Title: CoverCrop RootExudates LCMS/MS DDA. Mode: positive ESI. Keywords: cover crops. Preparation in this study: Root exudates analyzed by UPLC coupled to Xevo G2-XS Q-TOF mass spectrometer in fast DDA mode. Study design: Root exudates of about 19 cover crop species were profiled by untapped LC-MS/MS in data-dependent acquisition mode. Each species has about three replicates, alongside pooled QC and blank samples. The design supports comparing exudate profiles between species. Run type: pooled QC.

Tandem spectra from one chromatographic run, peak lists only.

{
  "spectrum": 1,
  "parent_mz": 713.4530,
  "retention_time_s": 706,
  "peakList": [[506.3271, 100], [670.9453, 57], [545.3110, 54], [524.3719, 54], [584.2968, 52], [299.2325, 50], [451.1674, 42], [259.1507, 33], [637.8950, 33], [625.9672, 32], [218.0777, 28], [671.4287, 27], [433.3518, 26], [666.4251, 26], [545.3002, 25], [273.1763, 24], [473.3389, 24], [543.9357, 24], [213.2238, 23], [302.1434, 23], [589.2455, 23], [289.1549, 22], [396.8667, 21], [456.0122, 21], [577.1450, 21], [592.3931, 21], [546.9089, 20], [664.5605, 20], [668.2896, 20], [499.2282, 19], [571.3472, 19]]
}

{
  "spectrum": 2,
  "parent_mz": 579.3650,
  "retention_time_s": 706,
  "peakList": [[519.1412, 100], [301.0761, 73], [167.1297, 59], [563.6685, 47], [459.2939, 45], [403.2092, 44], [301.0897, 41], [312.3370, 34], [313.2900, 34], [400.2119, 34], [347.2299, 32], [199.1611, 31], [221.1157, 31], [455.2849, 30], [147.0121, 26], [123.0837, 24], [136.0827, 24], [267.1500, 24], [545.2009, 24], [532.0036, 23], [573.3158, 23], [184.1280, 22], [303.0760, 22], [530.4005, 22], [535.3818, 22], [546.3606, 22], [161.0958, 21], [213.0522, 21], [219.1022, 21], [338.1185, 21], [345.1941, 21], [539.3266, 21], [558.0188, 21], [193.1325, 20], [197.0878, 20]]
}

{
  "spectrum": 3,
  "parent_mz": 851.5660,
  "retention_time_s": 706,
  "peakList": [[739.7541, 100], [449.9166, 88], [495.2296, 50], [332.1184, 48], [763.9760, 47], [191.1223, 41], [772.4861, 39], [455.5326, 33], [774.2032, 33], [117.0837, 32], [228.1176, 32], [737.2261, 32], [774.9485, 32], [310.1990, 30], [644.3834, 30], [781.3507, 30], [143.1077, 27], [335.1049, 27], [585.3438, 27], [771.3890, 27], [805.4006, 27], [806.5308, 27], [811.5206, 27], [812.5078, 27]]
}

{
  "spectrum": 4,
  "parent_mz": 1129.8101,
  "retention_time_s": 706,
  "peakList": [[1110.8066, 100], [1108.0593, 70], [692.9923, 66], [1113.7266, 66], [1050.7845, 60], [455.2685, 48], [1125.4988, 42], [901.5037, 40], [1126.2479, 40], [575.4642, 38], [945.3076, 38], [1019.8966, 38], [1088.9293, 38], [1121.4889, 38], [573.9846, 36], [1086.0236, 36]]
}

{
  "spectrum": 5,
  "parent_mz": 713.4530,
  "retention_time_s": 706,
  "peakList": [[673.3488, 100], [540.3555, 56], [136.0811, 48], [283.2699, 45], [610.3840, 43], [259.1737, 42], [686.4415, 42], [670.7571, 39], [306.2103, 38], [273.1448, 37], [665.3636, 37], [343.0866, 35], [621.7244, 35], [704.4606, 35], [284.2702, 34], [180.9072, 33], [689.4238, 33], [218.0979, 30], [283.2603, 30], [589.5110, 29], [690.4562, 29], [597.1501, 28], [606.7164, 28], [536.7839, 27], [544.2869, 27], [545.2962, 27], [175.1281, 25], [236.1607, 25], [409.8645, 25], [647.4681, 25], [653.4041, 25], [666.9227, 25], [679.4658, 25], [117.0911, 24], [411.2400, 24]]
}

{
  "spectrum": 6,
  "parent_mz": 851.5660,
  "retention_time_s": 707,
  "peakList": [[851.5675, 100], [632.3845, 5], [836.0700, 4], [167.1158, 4], [145.1338, 3], [429.2864, 3], [347.2264, 3], [796.4198, 3], [623.3793, 3], [535.1614, 3], [824.5386, 3], [146.0830, 3], [767.5476, 3], [332.2205, 2], [159.1406, 2], [810.5221, 2], [274.2227, 2], [770.9308, 2], [808.5020, 2], [339.1369, 2], [609.4535, 2], [833.6443, 2], [816.5328, 2], [605.1000, 2], [766.4758, 2]]
}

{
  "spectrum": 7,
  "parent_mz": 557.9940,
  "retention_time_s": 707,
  "peakList": [[164.1171, 100], [540.3900, 92], [517.3262, 82], [537.3448, 80], [398.3337, 66], [513.0894, 60], [173.0771, 56], [173.0651, 50], [355.1173, 50], [358.9233, 50], [510.7829, 50], [449.3525, 48], [541.2228, 48], [212.2339, 44], [502.3136, 44], [384.9995, 42], [158.0867, 38], [206.1160, 38], [223.0952, 38]]
}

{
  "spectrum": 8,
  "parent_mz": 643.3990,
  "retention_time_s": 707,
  "peakList": [[643.4077, 100], [191.1311, 4], [211.1632, 3], [242.1435, 3], [283.1815, 2], [478.3196, 2], [423.2730, 2], [327.2563, 2], [476.3651, 2], [599.3066, 2], [609.4382, 2], [248.9375, 2], [364.9613, 2], [229.7922, 1], [322.9364, 1], [607.1469, 1], [615.3239, 1], [621.3959, 1], [625.8729, 1], [305.1249, 1], [134.0947, 1], [285.0653, 1], [417.1639, 1], [629.3878, 1], [355.2159, 1], [387.1659, 1], [480.2704, 1], [545.4844, 1]]
}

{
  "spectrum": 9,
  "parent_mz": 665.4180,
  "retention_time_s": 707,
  "peakList": [[508.3827, 100], [385.3854, 74], [524.4859, 48], [583.3849, 43], [143.0853, 42], [603.6586, 40], [307.2718, 37], [525.4904, 36], [569.3725, 34], [571.3550, 33], [524.4719, 32], [164.1186, 31], [547.2330, 31], [609.3273, 31], [165.1476, 28], [309.2819, 28], [637.3384, 28], [104.1093, 27], [310.2844, 27], [466.2879, 27], [466.4302, 27], [622.4407, 27], [275.1920, 26], [331.0100, 26], [379.2070, 26], [283.2668, 25], [549.2814, 25], [642.8888, 25], [179.1162, 24], [257.9704, 24], [388.2770, 24], [523.4778, 24], [632.6458, 23]]
}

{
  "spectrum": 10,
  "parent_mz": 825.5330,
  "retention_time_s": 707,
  "peakList": [[825.5367, 100], [822.5508, 16], [744.9500, 6], [452.2687, 5], [785.4740, 5], [776.4981, 5], [421.1263, 4], [271.0610, 4], [484.7235, 4], [621.1913, 4], [706.8057, 4], [399.0043, 4], [555.0638, 3], [531.7907, 3], [543.1995, 3], [314.7954, 3], [406.9927, 3], [458.1007, 3], [537.2028, 3], [549.1235, 3], [598.2411, 3], [639.3901, 3], [673.4178, 3]]
}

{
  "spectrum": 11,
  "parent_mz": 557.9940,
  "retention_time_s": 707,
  "peakList": [[477.7807, 100], [480.4295, 87], [203.0336, 77], [222.1185, 75], [227.1613, 72], [518.3808, 72], [355.9225, 65], [159.1075, 55], [515.4018, 48], [319.2616, 45], [111.0814, 43], [421.2865, 43], [234.0156, 42], [453.2782, 40], [517.3409, 40], [538.9905, 38], [129.1007, 37], [355.2598, 37], [188.0722, 33], [198.9736, 33], [220.2021, 33], [235.2008, 33], [289.1702, 33], [294.1374, 33], [328.9270, 33], [334.1873, 33], [187.0901, 32], [223.1013, 32], [451.2917, 32], [189.0214, 30], [267.0141, 30]]
}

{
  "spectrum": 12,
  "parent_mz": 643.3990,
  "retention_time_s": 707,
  "peakList": [[643.3899, 100], [618.3532, 13], [556.8628, 10], [552.5972, 9], [426.2052, 9], [348.1646, 8], [571.2145, 7], [320.8962, 7], [484.4399, 7], [211.1457, 6], [417.3067, 6], [452.2935, 6], [186.0410, 6], [455.3343, 6], [102.1012, 5], [583.2781, 5], [524.2535, 5], [544.4789, 5], [603.2037, 5], [215.1304, 4], [221.1984, 4], [365.2486, 4], [415.2522, 4], [598.3312, 4], [273.2642, 4], [385.2280, 4], [603.3635, 4], [452.7231, 4], [459.2764, 4], [226.1318, 4], [423.2944, 4], [537.2692, 4], [607.3871, 4]]
}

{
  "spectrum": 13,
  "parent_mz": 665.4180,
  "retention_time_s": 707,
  "peakList": [[665.4178, 100], [462.9093, 5], [267.1013, 5], [281.2676, 4], [275.1186, 4], [556.3864, 4], [449.9900, 3], [339.7308, 3], [101.0657, 3], [401.2249, 3], [409.4329, 3], [508.9065, 3], [503.3360, 3], [603.5227, 3], [115.0785, 3], [175.0360, 3], [471.2567, 3], [482.0125, 3], [435.1959, 3], [463.1930, 2], [632.1455, 2], [115.0539, 2], [117.0922, 2], [357.3378, 2], [385.3644, 2], [425.2222, 2], [550.0054, 2], [588.3332, 2], [603.2565, 2], [630.5193, 2], [282.2763, 2], [385.3958, 2], [490.3011, 2], [621.6879, 2], [632.0406, 2]]
}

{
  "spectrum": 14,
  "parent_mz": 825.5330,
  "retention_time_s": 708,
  "peakList": [[825.5353, 100], [649.7847, 6], [472.8028, 4], [628.8943, 4], [164.9268, 4], [780.9830, 3], [476.3146, 3], [737.4465, 3], [517.7752, 3], [740.3365, 3], [761.9179, 3], [768.5918, 3], [783.5135, 3], [790.4058, 3], [332.1837, 3], [394.3561, 3], [599.8854, 3], [628.5068, 3], [672.8358, 3], [686.2114, 3], [738.9791, 3], [748.3694, 3], [808.5140, 3], [412.3181, 3], [413.2686, 3], [630.7999, 3], [741.8478, 3]]
}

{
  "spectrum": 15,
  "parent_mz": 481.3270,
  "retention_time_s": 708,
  "peakList": [[440.3499, 100], [441.3031, 95], [321.1775, 53], [369.1381, 47], [439.2604, 44], [397.0286, 40], [288.1610, 37], [89.0685, 36], [350.1743, 33], [151.0746, 30], [121.0655, 29], [338.3652, 27], [337.6540, 26], [107.9728, 25], [210.1480, 25], [400.2072, 25], [95.0834, 24], [354.3006, 24], [89.0582, 23], [339.9324, 23], [313.2854, 22], [366.6677, 22], [368.1256, 22], [157.0611, 21], [210.9595, 21], [417.3171, 21], [465.9390, 21], [184.0849, 20], [364.1188, 20], [399.2037, 20], [132.0696, 19], [282.2763, 19], [319.1654, 19], [440.3151, 19], [442.2362, 19], [156.0499, 18]]
}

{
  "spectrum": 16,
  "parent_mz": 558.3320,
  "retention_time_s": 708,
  "peakList": [[348.2053, 100], [180.9159, 74], [541.4380, 72], [81.0707, 55], [207.1429, 53], [547.5728, 51], [154.0108, 45], [399.2726, 45], [395.2451, 43], [164.9979, 42], [299.1807, 42], [501.2399, 42], [212.9811, 40], [515.4619, 40], [90.9768, 38], [119.0801, 38], [207.0644, 38], [500.3045, 38], [230.1047, 36], [390.1499, 36], [443.1361, 36], [499.3350, 36], [177.1138, 34]]
}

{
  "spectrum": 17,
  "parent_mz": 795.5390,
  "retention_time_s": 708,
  "peakList": [[795.5502, 100], [175.1433, 6], [140.0771, 5], [676.7444, 4], [727.4868, 3], [321.2385, 3], [690.2020, 3], [720.2478, 3], [173.1154, 3], [719.7806, 3], [721.9916, 3], [757.4415, 3], [621.0651, 2], [667.3770, 2], [752.4829, 2], [759.5300, 2], [187.0358, 2], [189.0851, 2], [193.0717, 2], [393.2232, 2], [452.7382, 2], [640.5175, 2], [647.4202, 2], [768.4810, 2], [728.4785, 2], [781.4230, 2]]
}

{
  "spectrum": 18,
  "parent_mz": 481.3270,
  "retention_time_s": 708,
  "peakList": [[441.2994, 100], [89.0611, 54], [283.1793, 47], [89.0678, 25], [440.3058, 23], [133.0882, 22], [452.8380, 21], [441.2460, 18], [206.0376, 18], [135.1169, 16], [179.1144, 16], [266.9871, 16], [283.2423, 15], [321.1641, 15], [441.8050, 15], [284.7493, 14], [342.2671, 14], [334.3524, 13], [441.3377, 13], [177.1135, 13], [243.1745, 13], [312.1938, 13], [320.1622, 13], [327.1260, 13], [357.1388, 13], [399.1967, 13], [437.3429, 13], [445.3708, 13], [234.1321, 12], [110.9002, 11], [205.0257, 11], [240.0282, 11], [319.1642, 11], [383.1698, 11], [394.2653, 11]]
}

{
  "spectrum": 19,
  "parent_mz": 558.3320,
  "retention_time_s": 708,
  "peakList": [[435.3059, 100], [394.1816, 85], [316.2119, 76], [402.2785, 76], [280.0978, 73], [468.2909, 63], [400.2752, 61], [89.0659, 59], [389.9151, 59], [450.1866, 59], [495.4177, 59], [403.2591, 56], [556.1102, 54], [390.2892, 49], [405.3374, 49], [432.2023, 49], [481.2920, 49], [481.3277, 49], [491.2707, 46], [250.1364, 44], [277.9152, 44]]
}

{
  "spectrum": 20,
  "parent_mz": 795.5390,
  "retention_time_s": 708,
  "peakList": [[795.5378, 100], [701.6956, 7], [117.0385, 6], [549.6234, 5], [778.5392, 5], [768.4786, 4], [761.5183, 4], [596.2448, 3], [761.9020, 3], [359.4379, 3], [471.1732, 3], [631.4237, 3], [667.4410, 3], [317.1658, 3], [451.0003, 3], [645.8942, 3], [475.8706, 3], [706.4973, 2], [337.0498, 2], [531.1342, 2], [535.9571, 2], [552.4903, 2], [618.9287, 2], [764.4686, 2], [296.0529, 2], [492.3416, 2], [518.3166, 2], [667.3859, 2], [580.6275, 2], [592.3243, 2], [649.4454, 2], [734.6656, 2]]
}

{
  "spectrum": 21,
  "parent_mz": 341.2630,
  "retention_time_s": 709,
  "peakList": [[301.0790, 100], [283.1951, 32], [341.2587, 25], [300.2265, 19], [189.1339, 17], [152.0679, 16], [105.0448, 16], [226.0823, 15], [81.0742, 14], [57.0736, 14], [81.0685, 14], [123.1201, 14], [235.1004, 14], [95.0886, 13], [164.0804, 12], [197.0629, 12], [270.2817, 11], [182.1146, 10], [301.1439, 10], [249.1419, 9], [301.1297, 9], [125.1290, 8], [129.0686, 8], [137.1309, 8], [142.0670, 8], [203.1629, 8]]
}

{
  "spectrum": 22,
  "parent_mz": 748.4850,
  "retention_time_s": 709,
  "peakList": [[748.4838, 100], [715.5342, 14], [140.0666, 11], [222.1354, 10], [267.1760, 8], [467.2670, 7], [545.3459, 7], [490.5338, 6], [666.9673, 5], [725.7660, 5], [370.1973, 5], [626.8839, 5], [87.0436, 4], [133.0886, 4], [189.1484, 4], [552.3604, 4], [103.0783, 4], [171.1090, 4], [575.1847, 4], [605.3838, 4], [461.4861, 4], [552.3885, 4], [707.3205, 4], [427.0582, 4], [732.2621, 4], [363.7188, 4], [419.2362, 4], [437.1908, 4], [564.4058, 4], [630.3600, 4], [321.2095, 3]]
}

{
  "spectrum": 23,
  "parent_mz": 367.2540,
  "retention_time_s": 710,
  "peakList": [[236.1615, 100], [107.0147, 92], [350.2163, 64], [225.0727, 49], [308.1958, 48], [209.1163, 43], [215.0881, 43], [207.1091, 39], [281.0488, 39], [285.1004, 39], [291.1607, 39], [157.9797, 36], [326.3185, 36], [224.9182, 34], [350.1862, 34], [179.1158, 33], [212.1035, 33], [215.0289, 33], [349.2104, 33], [351.2149, 33], [211.0566, 31], [267.1266, 31], [327.2353, 31], [227.1031, 30]]
}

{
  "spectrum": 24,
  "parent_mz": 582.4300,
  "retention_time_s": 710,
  "peakList": [[283.2736, 100], [283.2616, 89], [284.2694, 53], [554.3697, 24], [284.2592, 16], [582.4274, 14], [486.4581, 10], [300.9749, 8], [435.2314, 8], [547.3366, 7], [520.7300, 6], [554.3428, 6], [191.1036, 6], [554.8543, 6], [177.1122, 6], [467.2957, 6], [566.3370, 6], [133.0852, 6], [567.1081, 6], [126.1243, 5], [427.1660, 5], [439.2483, 5], [555.3466, 5], [255.1227, 5], [314.9460, 5], [321.2467, 5], [511.3333, 5], [536.2996, 5], [541.3085, 5], [541.3583, 5]]
}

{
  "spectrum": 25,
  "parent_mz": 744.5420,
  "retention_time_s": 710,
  "peakList": [[744.5472, 100], [530.3743, 39], [561.3262, 38], [204.1866, 29], [597.2975, 25], [603.5443, 25], [473.0537, 23], [698.2762, 21], [129.0852, 20], [544.3689, 20], [249.0676, 19], [554.3735, 19], [628.9070, 19], [206.0988, 18], [504.1102, 18], [655.9374, 18], [707.4839, 18], [89.0572, 17], [324.1503, 17], [355.3530, 17], [550.9827, 17], [599.9665, 17], [617.0698, 17], [619.0492, 17], [643.0833, 17], [701.2560, 17], [710.4191, 17], [715.4670, 17], [117.0911, 16], [175.1362, 16], [250.1407, 16], [546.3730, 16], [626.3647, 16], [682.3478, 16], [726.0822, 16]]
}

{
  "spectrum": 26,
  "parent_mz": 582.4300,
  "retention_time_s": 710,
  "peakList": [[283.2652, 100], [284.2753, 18], [397.4059, 9], [284.2580, 8], [554.3554, 8], [395.2796, 8], [460.1650, 6], [554.3987, 6], [408.7375, 6], [455.0695, 6], [553.7648, 6], [269.0640, 6], [564.3925, 6], [88.0406, 5], [542.2872, 5], [119.0770, 4], [208.8575, 4], [279.8186, 4], [299.2935, 4], [305.0707, 4], [284.2408, 4], [271.0432, 4], [117.0864, 4], [168.1034, 4], [283.2443, 4], [436.2517, 4], [554.8774, 4], [317.1308, 3], [344.3432, 3], [415.3286, 3], [541.3529, 3], [542.9689, 3], [546.5062, 3], [324.2736, 3]]
}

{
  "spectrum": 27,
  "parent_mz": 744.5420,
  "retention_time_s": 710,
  "peakList": [[133.0848, 100], [660.5348, 79], [715.4754, 74], [516.3623, 56], [340.9572, 53], [544.3844, 53], [682.6116, 50], [585.5291, 49], [555.8705, 46], [611.3392, 41], [727.4680, 40], [89.0627, 35], [488.2117, 35], [311.2655, 32], [389.2467, 32], [215.1573, 31], [318.3027, 31], [510.9053, 31], [520.5042, 31], [545.3997, 31], [507.2791, 29], [232.0681, 28], [529.2524, 28], [726.9432, 28], [469.0711, 27], [643.4543, 27], [702.1750, 27], [716.4879, 27], [221.1390, 26], [249.1735, 26]]
}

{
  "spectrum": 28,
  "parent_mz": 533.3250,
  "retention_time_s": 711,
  "peakList": [[493.6748, 100], [236.1363, 97], [407.3386, 87], [117.0936, 84], [529.5242, 57], [437.3018, 52], [59.0541, 46], [507.6199, 44], [497.6779, 43], [283.1758, 41], [423.3329, 39], [476.3419, 39]]
}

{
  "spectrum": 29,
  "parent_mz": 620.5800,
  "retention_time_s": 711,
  "peakList": [[224.2380, 100], [225.2407, 18], [592.4849, 9], [129.1497, 8], [223.1757, 7], [450.4165, 7], [436.4141, 7], [474.3199, 6], [371.1821, 5], [450.4455, 4], [478.4872, 4], [460.8402, 4], [579.0627, 4], [252.2673, 4], [123.0446, 3], [306.0987, 3], [468.6843, 3], [492.5038, 3], [581.3890, 3], [252.2815, 3], [306.0165, 3], [608.7803, 3], [502.8020, 3], [148.1020, 3], [419.8843, 3], [476.2830, 3], [272.1255, 3], [560.1307, 3], [576.5269, 3], [532.3303, 3], [609.4379, 3]]
}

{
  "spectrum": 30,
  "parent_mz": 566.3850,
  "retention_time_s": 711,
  "peakList": [[539.9944, 100], [377.2415, 84], [187.1305, 71], [283.2741, 70], [395.2291, 68], [205.9628, 59], [112.9006, 57], [534.3442, 52], [371.2562, 48], [500.9225, 48], [315.0815, 44], [217.0407, 43], [235.0195, 40], [399.1411, 40], [399.2074, 40], [524.6479, 40], [303.1737, 38], [454.2734, 38], [480.3198, 38], [242.1538, 37], [372.3130, 37], [145.0431, 35], [251.0930, 33], [283.2603, 33], [284.2920, 33], [419.3789, 33], [533.8584, 33]]
}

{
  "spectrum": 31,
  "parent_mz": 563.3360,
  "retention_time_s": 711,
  "peakList": [[479.3104, 100], [441.7928, 82], [233.2253, 63], [440.8071, 54], [441.8178, 50], [278.1713, 48], [293.1791, 48], [124.0775, 41], [224.1236, 41], [121.1086, 40], [413.2719, 40], [541.3380, 35], [206.0896, 33], [149.0239, 32], [245.2049, 32], [115.0730, 29], [311.2439, 29], [545.4443, 29], [534.2697, 28], [389.0726, 27]]
}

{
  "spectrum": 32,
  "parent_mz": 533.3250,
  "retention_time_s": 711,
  "peakList": [[291.2978, 100], [236.1255, 91], [117.0921, 72], [221.0799, 70], [442.2986, 54], [256.8326, 42], [117.1040, 29], [233.1095, 26]]
}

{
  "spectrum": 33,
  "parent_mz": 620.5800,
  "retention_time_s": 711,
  "peakList": [[224.2391, 100], [225.2488, 9], [210.2235, 6], [252.2782, 5], [478.4619, 5], [562.3933, 5], [225.2370, 4], [480.3316, 4], [142.1601, 3], [395.1652, 3], [266.1220, 3], [479.3405, 3], [144.0733, 3], [601.7281, 3], [437.4130, 2], [481.3190, 2], [382.3451, 2]]
}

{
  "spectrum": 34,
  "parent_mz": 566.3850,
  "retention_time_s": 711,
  "peakList": [[479.3104, 100], [480.3203, 51], [368.3722, 37], [397.2938, 36], [561.0112, 34], [398.2558, 31], [479.3294, 30], [525.3194, 25], [526.2095, 25], [437.8365, 25], [283.2559, 23], [298.2581, 22], [533.3540, 20], [513.4197, 18], [100.1148, 17], [120.9980, 17], [326.3075, 17], [392.2933, 16], [534.3470, 16], [224.2358, 15], [244.2305, 15], [449.3841, 15], [149.0805, 14], [400.1936, 14], [481.3136, 14], [489.1553, 14], [531.2365, 14], [532.5453, 14], [315.0095, 13], [399.2507, 13], [442.7958, 13], [207.1376, 13]]
}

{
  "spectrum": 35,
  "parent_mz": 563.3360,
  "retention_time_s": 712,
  "peakList": [[479.3285, 100], [479.3095, 98], [123.1226, 46], [523.3423, 38], [278.1699, 37], [217.1336, 35], [447.3063, 25], [221.1638, 23], [549.0872, 23], [177.1646, 23], [546.4961, 23], [456.3275, 22], [263.8053, 21], [241.0050, 19], [250.1499, 19], [360.2829, 19], [82.0655, 18], [245.0338, 18], [249.2613, 18], [263.2019, 18], [299.0103, 18], [545.4363, 18], [176.1272, 17], [193.1125, 17]]
}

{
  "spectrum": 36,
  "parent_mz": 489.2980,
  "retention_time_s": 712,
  "peakList": [[137.0462, 100], [315.1521, 50], [370.1010, 48], [211.1852, 45], [426.2481, 43], [317.7599, 40], [360.2935, 38], [255.0099, 34], [442.2900, 34], [461.0004, 33], [195.1222, 30]]
}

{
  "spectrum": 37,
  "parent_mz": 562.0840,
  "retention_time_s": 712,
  "peakList": [[278.1703, 100], [348.1973, 34], [367.2160, 33], [347.1355, 22], [307.1752, 21], [427.2219, 21], [496.4939, 21], [152.1153, 17], [380.9356, 17], [198.0242, 17], [344.1229, 17], [364.3640, 17], [459.3567, 17], [105.0713, 15], [217.1580, 15]]
}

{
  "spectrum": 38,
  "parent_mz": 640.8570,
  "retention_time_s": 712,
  "peakList": [[283.2639, 100], [284.2652, 25], [587.5383, 17], [618.9205, 17], [269.2468, 15], [506.3640, 14], [479.3531, 13], [369.2045, 10], [604.4449, 10], [312.2974, 10], [609.3808, 10], [186.1046, 10], [419.3510, 9], [211.2461, 9], [237.2308, 8], [561.2817, 8], [418.0994, 7], [447.0286, 7], [614.7034, 7], [489.3188, 7], [119.9605, 7], [428.3080, 7], [329.2008, 6], [554.8990, 6], [457.8568, 6], [498.3738, 6]]
}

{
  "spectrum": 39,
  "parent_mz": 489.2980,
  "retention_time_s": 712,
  "peakList": [[417.0240, 100], [309.2386, 36], [401.3095, 31]]
}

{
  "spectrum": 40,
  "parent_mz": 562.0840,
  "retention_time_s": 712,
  "peakList": [[278.1752, 100], [277.1464, 49], [162.0927, 47], [334.2119, 46], [264.1526, 38]]
}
